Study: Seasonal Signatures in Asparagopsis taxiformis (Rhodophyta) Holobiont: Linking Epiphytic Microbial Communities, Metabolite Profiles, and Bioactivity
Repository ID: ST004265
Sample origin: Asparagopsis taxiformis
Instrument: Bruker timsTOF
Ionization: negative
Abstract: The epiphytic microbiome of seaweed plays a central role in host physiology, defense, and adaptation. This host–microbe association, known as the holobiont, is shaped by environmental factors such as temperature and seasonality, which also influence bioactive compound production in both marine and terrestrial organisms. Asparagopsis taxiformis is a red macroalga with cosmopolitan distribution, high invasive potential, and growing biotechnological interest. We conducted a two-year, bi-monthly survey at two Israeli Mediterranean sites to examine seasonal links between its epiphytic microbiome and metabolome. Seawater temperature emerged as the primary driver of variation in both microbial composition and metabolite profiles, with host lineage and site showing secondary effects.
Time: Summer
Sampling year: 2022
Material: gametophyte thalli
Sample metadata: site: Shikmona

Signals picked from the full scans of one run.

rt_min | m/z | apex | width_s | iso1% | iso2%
6.42 | 228.813 | 3.5e3 | 156 | - | -
6.42 | 746.521 | 2.1e3 | 4 | - | -
6.42 | 738.528 | 2.0e3 | 4 | - | -
6.42 | 225.150 | 1.3e3 | 4 | - | -
6.46 | 589.032 | 3.5e3 | 16 | - | -
6.46 | 211.171 | 1.3e3 | 10 | - | -
6.48 | 327.218 | 3.2e3 | 11 | - | -
6.48 | 267.197 | 2.0e3 | 6 | - | -
6.48 | 331.192 | 1.5e3 | 12 | - | -
6.50 | 475.957 | 1.4e3 | 10 | - | -
6.51 | 620.606 | 2.9e3 | 5 | - | -
6.51 | 622.604 | 2.6e3 | 4 | - | -
6.51 | 425.291 | 1.7e3 | 6 | - | -
6.53 | 257.155 | 4.0e3 | 6 | - | -
6.53 | 429.131 | 2.0e3 | 5 | - | -
6.53 | 459.945 | 1.8e3 | 12 | - | -
6.53 | 387.254 | 1.8e3 | 7 | - | -
6.55 | 455.949 | 2.2e3 | 13 | - | -
6.55 | 160.843 | 1.2e3 | 11 | - | -
6.57 | 457.947 | 3.3e3 | 16 | - | -
6.58 | 483.060 | 2.2e3 | 5 | - | -
6.58 | 481.062 | 2.2e3 | 4 | - | -
6.58 | 664.613 | 2.1e3 | 4 | - | -
6.58 | 662.614 | 1.9e3 | 4 | - | -
6.58 | 309.207 | 1.9e3 | 19 | - | -
6.60 | 764.504 | 4.4e3 | 6 | - | -
6.60 | 760.508 | 3.9e3 | 7 | - | -
6.60 | 473.073 | 2.7e3 | 13 | - | -
6.60 | 100.986 | 1.8e3 | 91 | - | -
6.60 | 236.105 | 1.2e3 | 13 | - | -
6.62 | 220.928 | 4.3e3 | 7 | - | -
6.62 | 218.930 | 3.9e3 | 8 | - | -
6.62 | 362.910 | 3.7e3 | 7 | - | -
6.62 | 360.912 | 2.8e3 | 5 | - | -
6.62 | 524.743 | 2.2e3 | 5 | - | -
6.62 | 136.040 | 1.9e3 | 17 | - | -
6.62 | 475.071 | 1.7e3 | 11 | - | -
6.62 | 471.075 | 1.5e3 | 9 | - | -
6.64 | 145.051 | 4.4e3 | 8 | - | -
6.64 | 431.171 | 3.5e3 | 7 | - | -
6.64 | 513.076 | 2.7e3 | 11 | - | -
6.64 | 115.040 | 2.5e3 | 5 | - | -
6.64 | 385.166 | 2.3e3 | 5 | - | -
6.64 | 371.073 | 2.2e3 | 5 | - | -
6.64 | 237.113 | 2.1e3 | 64 | - | -
6.64 | 467.091 | 1.8e3 | 5 | - | -
6.64 | 465.093 | 1.6e3 | 6 | - | -
6.66 | 196.062 | 2.3e3 | 22 | - | -
6.66 | 543.061 | 1.4e3 | 7 | - | -
6.70 | 334.816 | 4.3e3 | 8 | - | -
6.70 | 336.813 | 2.8e3 | 9 | - | -
6.71 | 214.835 | 4.2e3 | 14 | - | -
6.71 | 332.818 | 2.2e3 | 11 | - | -
6.71 | 350.234 | 1.8e3 | 9 | - | -
6.73 | 712.467 | 3.3e3 | 4 | - | -
6.75 | 758.415 | 3.6e3 | 5 | - | -
6.75 | 409.226 | 2.5e3 | 8 | - | -
6.75 | 283.228 | 2.4e3 | 14 | - | -
6.75 | 140.978 | 2.3e3 | 251 | - | -
6.77 | 764.409 | 3.6e3 | 6 | - | -
6.81 | 844.412 | 3.4e3 | 10 | - | -
6.81 | 524.738 | 3.3e3 | 8 | - | -
6.81 | 591.048 | 3.0e3 | 15 | - | -
6.81 | 838.418 | 2.8e3 | 10 | - | -
6.81 | 846.409 | 1.6e3 | 7 | - | -
6.81 | 750.906 | 1.5e3 | 17 | - | -
6.83 | 395.244 | 3.7e3 | 8 | - | -
6.83 | 323.150 | 3.6e3 | 5 | - | -
6.83 | 528.733 | 3.5e3 | 7 | - | -
6.83 | 400.868 | 1.6e3 | 22 | - | -
6.83 | 315.197 | 1.5e3 | 6 | - | -
6.87 | 285.207 | 2.6e3 | 6 | - | -
6.89 | 525.379 | 2.4e3 | 5 | - | -
6.91 | 455.242 | 2.2e3 | 7 | - | -
6.93 | 237.186 | 3.8e3 | 5 | - | -
6.93 | 535.291 | 1.9e3 | 6 | - | -
6.93 | 118.927 | 1.8e3 | 146 | - | -
6.93 | 311.223 | 1.8e3 | 12 | - | -
6.93 | 281.212 | 1.8e3 | 12 | - | -
6.95 | 268.948 | 2.7e3 | 6 | - | -
6.99 | 309.174 | 4.4e3 | 7 | - | -
6.99 | 247.134 | 3.3e3 | 5 | - | -
6.99 | 257.139 | 2.4e3 | 5 | - | -
6.99 | 371.208 | 2.0e3 | 6 | - | -
6.99 | 445.194 | 1.7e3 | 5 | - | -
7.01 | 491.265 | 3.4e3 | 7 | - | -
7.03 | 281.173 | 3.5e3 | 7 | - | -
7.03 | 217.181 | 3.0e3 | 5 | - | -
7.03 | 274.181 | 3.0e3 | 10 | - | -
7.03 | 343.285 | 2.3e3 | 6 | - | -
7.03 | 555.286 | 1.9e3 | 7 | - | -
7.04 | 294.216 | 2.6e3 | 12 | - | -
7.06 | 225.150 | 1.8e3 | 5 | - | -
7.06 | 445.125 | 1.4e3 | 12 | - | -
7.06 | 287.223 | 1.2e3 | 19 | - | -
7.09 | 425.267 | 3.6e3 | 7 | - | -
7.09 | 563.307 | 3.2e3 | 7 | - | -
7.09 | 716.524 | 2.2e3 | 5 | - | -
7.11 | 449.312 | 4.0e3 | 7 | - | -
7.11 | 353.200 | 3.2e3 | 9 | - | -
